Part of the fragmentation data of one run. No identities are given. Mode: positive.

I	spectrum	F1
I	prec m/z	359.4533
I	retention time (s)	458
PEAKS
(84.114 6%)
(89.085 100%)
(90.088 5%)
(97.129 17%)
(107.101 72%)
(108.105 5%)
(111.144 7%)
(128.086 4%)
(129.098 9%)
(160.164 6%)
(161.164 7%)
(227.268 7%)
(255.302 6%)
(276.283 5%)
(284.329 6%)
(357.417 36%)

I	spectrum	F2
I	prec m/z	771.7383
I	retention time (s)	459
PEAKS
(95.113 1%)
(117.125 2%)
(133.124 2%)
(171.183 2%)
(175.180 3%)
(199.202 1%)
(199.221 1%)
(227.264 19%)
(228.270 3%)
(233.245 1%)
(255.306 2%)
(283.344 1%)
(309.366 6%)
(310.363 1%)
(311.381 4%)
(322.008 1%)
(337.365 1%)
(363.260 2%)
(413.368 1%)
(457.408 2%)
(487.461 2%)
(545.484 19%)
(546.491 5%)
(573.521 2%)
(767.787 2%)
(768.795 2%)
(769.789 2%)
(771.737 100%)

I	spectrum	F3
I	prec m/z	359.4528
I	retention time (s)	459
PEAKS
(89.085 100%)
(90.091 4%)
(102.069 4%)
(107.078 3%)
(107.100 95%)
(108.105 7%)
(177.218 4%)
(198.146 4%)
(204.178 4%)
(226.145 3%)
(227.266 4%)
(262.261 5%)
(327.305 3%)
(357.305 2%)
(357.365 3%)
(357.419 9%)

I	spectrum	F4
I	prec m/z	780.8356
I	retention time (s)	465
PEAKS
(143.147 2%)
(171.186 28%)
(172.189 2%)
(199.227 8%)
(227.264 100%)
(228.268 13%)
(255.302 9%)
(283.343 27%)
(284.347 5%)
(311.383 3%)
(780.838 48%)

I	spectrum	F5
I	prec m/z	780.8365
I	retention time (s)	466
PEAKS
(143.148 8%)
(171.186 19%)
(199.223 6%)
(227.264 100%)
(228.269 10%)
(255.305 9%)
(271.304 2%)
(283.342 17%)
(284.347 5%)
(311.382 7%)
(312.386 2%)
(780.840 39%)

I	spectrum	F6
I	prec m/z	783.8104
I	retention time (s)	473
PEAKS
(81.096 2%)
(112.072 1%)
(117.128 2%)
(119.119 2%)
(121.137 2%)
(133.140 2%)
(168.149 2%)
(171.192 3%)
(172.191 2%)
(181.157 2%)
(199.234 4%)
(227.274 37%)
(228.278 4%)
(229.277 2%)
(255.310 2%)
(283.356 2%)
(309.382 9%)
(310.385 4%)
(311.388 2%)
(397.488 1%)
(501.465 2%)
(601.709 2%)
(639.640 2%)
(779.858 2%)
(780.780 2%)
(780.839 3%)
(780.885 2%)
(783.811 100%)

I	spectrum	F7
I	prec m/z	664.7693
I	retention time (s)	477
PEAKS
(199.239 6%)
(227.280 100%)
(228.284 13%)
(255.322 5%)
(664.771 16%)

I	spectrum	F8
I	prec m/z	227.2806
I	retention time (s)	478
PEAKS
(226.036 3%)
(226.143 7%)
(226.739 3%)
(227.243 4%)
(227.279 100%)

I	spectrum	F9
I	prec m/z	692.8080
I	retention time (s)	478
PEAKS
(117.133 3%)
(133.133 3%)
(143.158 5%)
(171.198 8%)
(199.239 7%)
(227.280 100%)
(228.285 13%)
(255.321 9%)
(414.443 2%)
(552.731 13%)
(553.734 4%)
(692.810 33%)

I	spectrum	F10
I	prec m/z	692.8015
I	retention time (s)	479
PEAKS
(117.130 4%)
(121.148 2%)
(143.157 5%)
(171.198 8%)
(199.237 5%)
(227.280 100%)
(228.283 13%)
(255.322 12%)
(552.730 16%)
(553.740 4%)
(692.808 20%)

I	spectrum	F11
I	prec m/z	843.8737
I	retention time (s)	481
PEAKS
(95.115 1%)
(99.019 2%)
(117.134 1%)
(121.143 1%)
(135.163 2%)
(151.200 2%)
(175.210 1%)
(199.238 1%)
(227.278 29%)
(228.288 5%)
(255.321 18%)
(309.381 1%)
(359.402 1%)
(409.497 1%)
(411.502 2%)
(542.692 1%)
(561.499 2%)
(586.562 1%)
(589.559 10%)
(590.562 2%)
(617.605 6%)
(645.644 1%)
(701.686 1%)
(839.911 4%)
(840.937 3%)
(841.886 3%)
(841.936 3%)
(843.872 100%)

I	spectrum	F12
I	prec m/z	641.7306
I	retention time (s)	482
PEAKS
(81.098 17%)
(83.115 11%)
(89.091 5%)
(97.136 9%)
(106.087 30%)
(109.139 7%)
(116.075 7%)
(135.162 8%)
(143.094 5%)
(145.111 19%)
(163.129 15%)
(171.197 7%)
(227.279 19%)
(237.302 33%)
(294.344 100%)
(295.349 22%)
(308.370 7%)
(312.359 32%)
(326.377 5%)
(330.378 15%)
(381.405 20%)
(382.407 8%)
(399.423 39%)
(400.428 9%)
(417.440 7%)
(623.709 15%)
(625.721 7%)
(641.732 13%)

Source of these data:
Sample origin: Homo sapiens
Instrument: maXis
Extract: 90% ethanol-water
Material: feces (swab extract)
Study: AMG Veg 500 09222016
